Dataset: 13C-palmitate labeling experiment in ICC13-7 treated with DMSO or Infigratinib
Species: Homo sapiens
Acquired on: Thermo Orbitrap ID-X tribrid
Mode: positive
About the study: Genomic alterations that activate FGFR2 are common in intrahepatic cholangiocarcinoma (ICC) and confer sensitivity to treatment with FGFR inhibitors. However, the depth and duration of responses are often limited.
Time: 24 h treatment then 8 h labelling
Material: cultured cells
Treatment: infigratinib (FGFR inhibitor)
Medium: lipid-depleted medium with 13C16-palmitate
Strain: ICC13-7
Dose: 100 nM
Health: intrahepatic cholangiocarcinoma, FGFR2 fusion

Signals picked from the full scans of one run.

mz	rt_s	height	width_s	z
403.180	501	1.0e6	43	1
404.177	501	4.0e4	29	-
425.162	506	1.2e5	43	-
429.232	506	5.0e4	29	-
331.147	506	2.2e3	29	-
402.196	511	5.4e4	28	-
437.170	511	2.2e4	23	-
418.191	511	1.5e4	43	-
409.246	516	6.5e6	23	1
411.252	516	3.7e6	23	1
407.239	516	2.8e6	23	1
433.234	516	7.1e4	23	-
434.166	516	2.4e4	19	-
400.093	516	2.2e4	23	-
417.217	516	1.8e4	23	-
424.178	516	3.7e3	37	-
206.130	516	2.0e3	23	-
204.123	516	1.7e3	19	-
303.071	516	1.1e3	19	-
431.227	520	9.7e4	23	1
407.245	520	5.4e4	19	1
438.177	520	4.7e4	23	-
429.221	520	4.4e4	23	1
410.255	520	2.7e4	19	-
410.243	520	2.6e4	19	-
402.089	520	2.1e4	19	-
412.249	520	1.6e4	19	-
439.159	520	6.0e3	38	-
425.200	525	1.8e4	33	-
418.216	525	1.3e4	28	-
428.198	525	4.5e3	37	-
413.124	530	5.0e4	23	1
416.175	530	3.9e4	46	-
400.191	530	3.8e4	33	-
411.125	530	3.2e4	33	-
415.130	530	2.5e4	23	-
301.137	530	5.5e3	23	1
421.201	534	9.0e4	19	-
429.232	534	3.9e4	37	1
289.137	534	2.2e4	19	1
416.213	534	6.2e3	41	-
414.321	534	5.0e3	56	-
413.200	539	1.6e5	23	1
410.153	539	6.7e4	19	-
434.150	539	3.9e4	19	1
424.269	539	8.9e3	19	-
395.154	539	4.4e3	32	1
352.150	539	1.6e3	89	-
383.173	539	1.2e3	19	1
422.205	544	5.6e5	41	-
413.164	544	2.0e5	23	1
435.146	544	1.5e5	32	1
430.191	544	1.5e5	37	1
405.101	544	1.3e5	27	1
418.210	544	1.2e5	23	1
413.184	544	8.2e4	46	-
428.160	544	7.6e4	37	1
404.105	544	7.3e4	23	1
436.221	544	5.9e4	46	-
432.226	544	5.6e4	41	1
412.168	544	5.5e4	32	1
429.195	544	3.8e4	37	-
419.150	544	3.6e4	46	1
435.131	544	2.4e4	18	-
423.112	544	2.3e4	18	-
439.071	544	2.2e4	23	-
406.210	544	2.1e4	27	-
400.200	544	2.0e4	23	-
409.157	544	1.8e4	28	1
407.173	544	1.8e4	37	-
369.158	544	1.7e4	103	-
427.152	544	1.6e4	32	-
424.209	544	1.5e4	37	-
416.231	544	1.5e4	42	-
431.384	544	1.4e4	32	-
411.114	544	1.4e4	23	-
436.167	544	1.1e4	27	-
402.179	544	8.3e3	41	-
425.227	544	7.8e3	14	-
434.187	544	7.4e3	32	-
401.139	544	7.0e3	37	-
437.110	544	6.7e3	32	-
438.075	544	6.5e3	37	-
411.131	544	6.4e3	27	-
400.127	544	4.1e3	46	-
387.168	544	3.0e3	32	-
377.143	544	2.7e3	37	-
365.163	544	2.3e3	41	-
394.158	544	1.5e3	28	1
427.161	548	2.3e6	37	1
409.150	548	4.0e5	37	1
404.195	548	1.5e5	46	1
425.184	548	7.2e4	41	1
416.373	548	3.2e4	32	1
422.111	548	2.4e4	18	-
428.205	548	1.8e4	27	-
432.152	548	1.6e4	27	-
425.201	548	1.0e4	46	-
436.342	548	9.1e3	27	-
425.145	548	9.1e3	27	-
426.196	548	8.8e3	41	-
402.233	548	8.3e3	42	-
407.168	548	7.5e3	41	-
422.161	548	6.9e3	37	-
402.215	548	4.9e3	27	-
413.190	548	4.6e3	47	-
433.218	548	3.8e3	46	-
402.202	548	3.6e3	46	-
433.201	553	6.8e6	23	1
434.199	553	2.2e5	23	1
405.134	553	1.6e5	37	1
425.163	553	5.8e4	23	-
425.139	553	4.9e4	46	1
415.216	553	3.9e4	27	1
413.139	553	2.2e4	37	1
420.190	553	2.2e4	27	-
415.185	553	1.4e4	28	-
421.169	553	1.3e4	28	-
439.179	553	1.2e4	23	-
426.121	553	1.2e4	28	-
428.192	553	1.1e4	23	-
425.145	553	9.2e3	27	-
403.108	553	7.8e3	27	-
420.226	553	7.4e3	42	-
373.169	553	6.3e3	46	1
361.169	553	6.3e3	23	1
400.227	553	4.2e3	37	-
428.275	553	3.5e3	32	-
408.149	557	3.9e5	23	-
426.160	557	2.5e5	23	1
407.153	557	1.0e5	23	1
422.165	557	4.6e4	23	1
423.205	557	3.1e4	41	-
401.184	557	3.1e4	42	1
437.204	557	1.9e4	23	-
414.187	557	1.9e4	33	-
428.175	557	1.3e4	37	-
406.134	557	1.3e4	37	-
412.197	557	1.2e4	32	-
409.189	557	1.2e4	33	-
419.316	557	1.1e4	37	-
400.244	557	9.0e3	37	-
400.175	557	8.1e3	32	-
414.183	557	6.6e3	37	-
428.213	557	5.4e3	51	-
411.206	557	5.3e3	42	-
424.186	562	3.8e4	23	-
435.217	562	1.9e4	23	-
427.230	562	1.7e4	37	-
421.147	562	1.5e4	46	-
404.201	562	1.0e4	37	-
402.136	562	8.6e3	28	-
422.172	562	8.2e3	28	-
431.150	562	8.1e3	37	-
407.159	562	7.9e3	18	-
429.209	562	7.7e3	33	-
405.141	562	5.7e3	46	-
421.185	562	5.5e3	37	-
401.249	562	4.9e3	42	-
438.235	562	4.9e3	37	-
438.201	562	4.5e3	23	-
408.368	562	4.0e3	51	-
432.183	566	7.3e4	43	-
436.186	566	2.2e4	19	1
425.206	566	1.6e4	23	-
410.068	566	1.5e4	14	-
410.232	566	1.3e4	24	-
417.169	566	9.3e3	14	-
414.212	566	7.9e3	19	-
433.167	566	7.5e3	51	-
421.194	566	7.4e3	28	-
415.136	566	7.3e3	42	-
414.176	566	7.3e3	19	-
409.212	571	6.9e4	43	1
438.263	571	3.9e4	19	-
429.172	571	3.6e4	43	-
415.156	571	1.4e4	39	-
416.236	571	1.1e4	20	-
370.161	571	2.4e3	103	-
351.147	576	1.0e4	94	-
387.168	576	3.9e3	71	1
408.179	576	3.7e3	34	-
365.163	576	3.6e3	48	1
383.173	576	2.2e3	84	1
395.173	576	1.4e3	66	1
429.201	581	8.6e3	43	-
417.246	586	4.5e4	34	1
402.227	586	1.4e4	20	-
409.223	586	1.3e4	25	-
432.216	586	3.1e3	24	-
239.106	591	1.7e4	29	1
427.186	596	1.8e5	14	-
429.193	596	1.0e5	19	-
418.185	596	3.5e4	19	-
412.105	596	1.5e4	19	-
418.210	596	1.1e4	19	1
400.175	596	9.8e3	14	-
434.179	596	9.1e3	48	-
415.199	596	6.9e3	38	-
406.168	596	6.1e3	39	-
